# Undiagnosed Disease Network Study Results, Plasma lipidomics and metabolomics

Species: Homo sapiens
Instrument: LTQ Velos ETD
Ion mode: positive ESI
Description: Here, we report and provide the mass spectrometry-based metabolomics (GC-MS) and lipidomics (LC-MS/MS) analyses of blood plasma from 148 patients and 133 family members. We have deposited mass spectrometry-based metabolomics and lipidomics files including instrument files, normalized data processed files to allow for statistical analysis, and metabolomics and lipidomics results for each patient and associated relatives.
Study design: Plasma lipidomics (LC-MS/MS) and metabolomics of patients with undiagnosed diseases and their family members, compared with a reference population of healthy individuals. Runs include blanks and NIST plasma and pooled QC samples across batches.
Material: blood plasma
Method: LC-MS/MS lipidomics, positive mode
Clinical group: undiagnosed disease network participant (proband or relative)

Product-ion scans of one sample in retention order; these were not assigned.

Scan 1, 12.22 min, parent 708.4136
{"data": [[572.1673, 34], [620.2390, 24], [621.3561, 94], [623.2441, 100], [624.0145, 21], [647.4569, 23], [648.6093, 23], [649.3204, 28], [650.3784, 85], [664.2742, 39], [671.7773, 45], [673.4736, 29], [690.5044, 65], [691.5383, 75]]}

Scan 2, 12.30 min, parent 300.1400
{"data": [[137.9534, 2], [169.1270, 3], [223.1617, 2], [241.1124, 4], [242.1581, 4], [245.0146, 3], [254.2003, 7], [255.2242, 2], [258.1814, 7], [265.3033, 2], [266.9157, 4], [282.1639, 23], [283.2287, 27], [300.1382, 100]]}

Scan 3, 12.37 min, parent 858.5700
{"data": [[342.3402, 18], [468.1201, 21], [614.5045, 18], [722.4081, 29], [744.3290, 29], [773.3195, 100], [796.6000, 17], [798.2172, 30], [799.2158, 38], [800.6652, 20], [822.0052, 30], [839.8019, 43], [840.5635, 48], [841.6471, 55]]}

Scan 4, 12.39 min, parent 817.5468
{"data": [[184.0370, 4], [576.1858, 9], [632.1993, 19], [687.3752, 9], [688.3329, 100], [732.2255, 6], [742.7770, 3], [743.7469, 9], [744.3897, 39], [757.0450, 3], [799.7528, 13], [800.5349, 15]]}

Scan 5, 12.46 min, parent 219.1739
{"data": [[97.0353, 9], [135.1300, 10], [145.0228, 15], [149.1222, 38], [159.1209, 45], [161.1343, 38], [163.1698, 100], [173.1027, 19], [177.0595, 23], [177.9828, 13], [191.1213, 32], [196.0777, 8], [201.1548, 64], [202.2446, 10]]}

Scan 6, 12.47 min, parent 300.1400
{"data": [[132.9251, 13], [135.0625, 18], [147.1095, 27], [160.1185, 16], [168.0444, 42], [178.1656, 12], [211.8987, 12], [240.2538, 35], [244.2537, 15], [245.2045, 18], [259.0914, 14], [264.2193, 22], [282.3393, 90], [283.2838, 100]]}

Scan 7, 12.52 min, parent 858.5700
{"data": [[427.3253, 33], [572.5570, 35], [684.9379, 29], [722.8408, 87], [771.2813, 30], [773.1969, 69], [774.0800, 73], [784.4351, 26], [798.3435, 29], [814.2653, 38], [815.2496, 27], [830.8832, 31], [840.5465, 100], [841.3798, 27]]}

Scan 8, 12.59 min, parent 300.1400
{"data": [[164.8785, 19], [167.0599, 6], [170.0007, 12], [172.0687, 6], [194.0838, 7], [214.9985, 7], [223.1556, 6], [225.1257, 8], [240.2243, 12], [241.2274, 12], [242.7771, 7], [265.0077, 12], [282.2610, 84], [283.1542, 100]]}

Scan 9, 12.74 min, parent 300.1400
{"data": [[80.9609, 8], [130.9728, 5], [137.0650, 7], [160.0588, 4], [168.0886, 4], [200.1382, 9], [214.8631, 13], [226.0960, 17], [237.2490, 29], [257.1330, 5], [265.1259, 9], [268.2827, 4], [282.1972, 41], [283.1512, 100]]}

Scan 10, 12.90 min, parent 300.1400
{"data": [[72.0204, 4], [113.0449, 9], [114.0279, 25], [137.1748, 4], [220.8613, 11], [224.8697, 10], [227.1581, 8], [241.1364, 22], [245.0134, 10], [255.2239, 5], [256.1957, 9], [257.9812, 12], [265.3233, 8], [283.2454, 100]]}

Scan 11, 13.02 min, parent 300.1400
{"data": [[114.1089, 22], [178.1143, 21], [195.2046, 11], [202.1835, 17], [215.2346, 46], [232.2523, 11], [240.1845, 27], [242.0643, 16], [257.1877, 14], [264.3163, 24], [265.0566, 31], [272.0799, 13], [282.0941, 95], [283.2211, 100]]}

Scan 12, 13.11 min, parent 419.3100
{"data": [[95.0853, 3], [123.0419, 4], [123.0809, 3], [137.0578, 4], [149.0231, 100], [167.0339, 6], [197.0783, 7], [211.0919, 3], [228.2775, 3], [244.0262, 2], [271.1146, 3], [322.0375, 3], [401.3044, 3], [419.3152, 34]]}

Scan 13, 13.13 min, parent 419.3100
{"data": [[71.0665, 8], [113.0399, 4], [126.9910, 92], [141.0275, 7], [148.9369, 15], [261.1179, 6], [273.9489, 8], [275.0131, 100], [289.0659, 4], [293.0745, 53], [307.1113, 6], [345.1375, 4], [363.1784, 8], [401.1588, 17]]}

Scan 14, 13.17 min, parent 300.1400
{"data": [[114.0104, 11], [163.9939, 17], [180.0638, 10], [187.0406, 15], [238.7705, 14], [240.1104, 65], [240.8801, 22], [245.0538, 14], [254.2613, 25], [255.2988, 19], [258.1756, 25], [265.2896, 48], [272.3323, 22], [283.2624, 100]]}

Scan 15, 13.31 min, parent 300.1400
{"data": [[72.0681, 4], [95.1219, 4], [115.0442, 4], [151.0942, 4], [153.1726, 9], [168.1675, 10], [215.1274, 20], [240.2557, 25], [241.0444, 8], [242.0834, 4], [252.1765, 19], [258.2848, 6], [282.2526, 61], [283.2575, 100]]}

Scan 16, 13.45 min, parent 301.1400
{"data": [[159.1159, 3], [170.9490, 7], [189.0927, 3], [226.2349, 6], [227.2548, 4], [228.8875, 2], [236.1853, 2], [240.2325, 69], [241.1444, 5], [242.1177, 3], [255.2457, 5], [282.1043, 2], [283.2187, 10], [301.1437, 100]]}

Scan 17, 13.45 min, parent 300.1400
{"data": [[98.1207, 23], [137.1649, 20], [165.0475, 13], [167.9444, 20], [199.0343, 29], [212.1960, 11], [214.8198, 45], [218.1559, 10], [225.0031, 20], [240.0213, 52], [257.0871, 19], [258.1702, 25], [268.2809, 16], [283.1899, 100]]}

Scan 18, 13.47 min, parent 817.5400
{"data": [[219.0483, 6], [282.9104, 100], [535.3809, 32], [547.3721, 3], [557.3730, 31], [575.3773, 6], [687.4161, 3], [688.3361, 17], [729.5568, 2], [732.1879, 6], [744.3611, 8], [757.3998, 3], [799.5563, 8], [800.6129, 12]]}

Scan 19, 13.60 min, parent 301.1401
{"data": [[153.0116, 2], [164.9906, 3], [240.1976, 100], [241.1016, 5], [245.0715, 5], [255.3058, 4], [269.2076, 3], [283.2251, 14], [284.2166, 2]]}

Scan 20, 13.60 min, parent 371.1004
{"data": [[149.0446, 6], [266.9989, 60], [268.9776, 3], [281.0511, 10], [285.0095, 100], [299.0616, 6], [339.0385, 3], [355.0697, 80]]}

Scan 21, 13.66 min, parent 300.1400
{"data": [[112.1010, 13], [114.1180, 7], [129.0068, 13], [146.1362, 9], [180.0253, 6], [215.2171, 7], [239.0403, 9], [240.1320, 52], [245.2851, 15], [258.0772, 15], [265.2337, 16], [282.1133, 100], [283.1474, 93], [291.1808, 9]]}

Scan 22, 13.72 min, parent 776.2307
{"data": [[128.9497, 4], [145.8883, 5], [184.0732, 100], [185.0763, 6], [223.0615, 5], [239.7610, 4], [281.0518, 10], [285.0089, 6], [341.0160, 9], [355.0698, 20], [357.1458, 11], [359.0280, 6], [599.6689, 5], [726.5453, 4]]}

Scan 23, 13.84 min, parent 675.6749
{"data": [[124.9996, 3], [184.0730, 100], [185.0766, 32], [186.0774, 13]]}

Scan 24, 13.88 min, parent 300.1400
{"data": [[98.8918, 9], [152.0888, 13], [167.9822, 15], [217.1066, 9], [226.0483, 21], [237.0509, 12], [240.0252, 8], [241.0721, 10], [242.2186, 11], [245.1051, 13], [254.0977, 19], [258.1259, 18], [282.2332, 100], [283.1254, 75]]}

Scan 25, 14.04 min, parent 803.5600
{"data": [[203.1140, 6], [204.0638, 4], [219.1376, 100], [220.1311, 68], [221.1087, 18], [561.2822, 3], [729.6548, 5], [730.4625, 8], [784.4654, 3], [785.5490, 12], [786.4060, 30]]}

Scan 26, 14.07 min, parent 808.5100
{"data": [[152.0068, 21], [153.0107, 2], [219.1744, 13], [220.1778, 7], [241.1564, 12], [242.1598, 7], [370.1738, 45], [371.1768, 34], [372.1795, 5], [588.3415, 14], [589.3443, 33], [590.3475, 10], [806.9355, 1], [808.5140, 100]]}

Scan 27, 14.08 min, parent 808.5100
{"data": [[241.1165, 9], [242.1241, 5], [370.1704, 54], [371.1479, 39], [372.1378, 4], [588.4144, 43], [589.3035, 100], [590.2504, 18]]}

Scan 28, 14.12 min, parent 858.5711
{"data": [[345.8850, 12], [422.2097, 32], [610.3326, 9], [640.2336, 100], [770.5973, 7], [773.9102, 9], [782.2944, 8], [798.5445, 7], [799.5660, 10], [815.2837, 7], [822.4161, 37], [840.6231, 15], [841.4333, 15], [843.1014, 7]]}

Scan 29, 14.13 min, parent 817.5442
{"data": [[203.0819, 6], [219.1388, 87], [470.2070, 4], [526.2236, 19], [576.2107, 24], [632.2637, 19], [687.5356, 4], [688.3397, 41], [742.9786, 6], [744.3592, 100]]}

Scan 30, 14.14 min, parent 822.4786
{"data": [[184.0728, 5], [219.1740, 2], [330.1053, 12], [386.1716, 8], [548.2729, 28], [604.3349, 23], [765.4359, 2], [766.4390, 100]]}
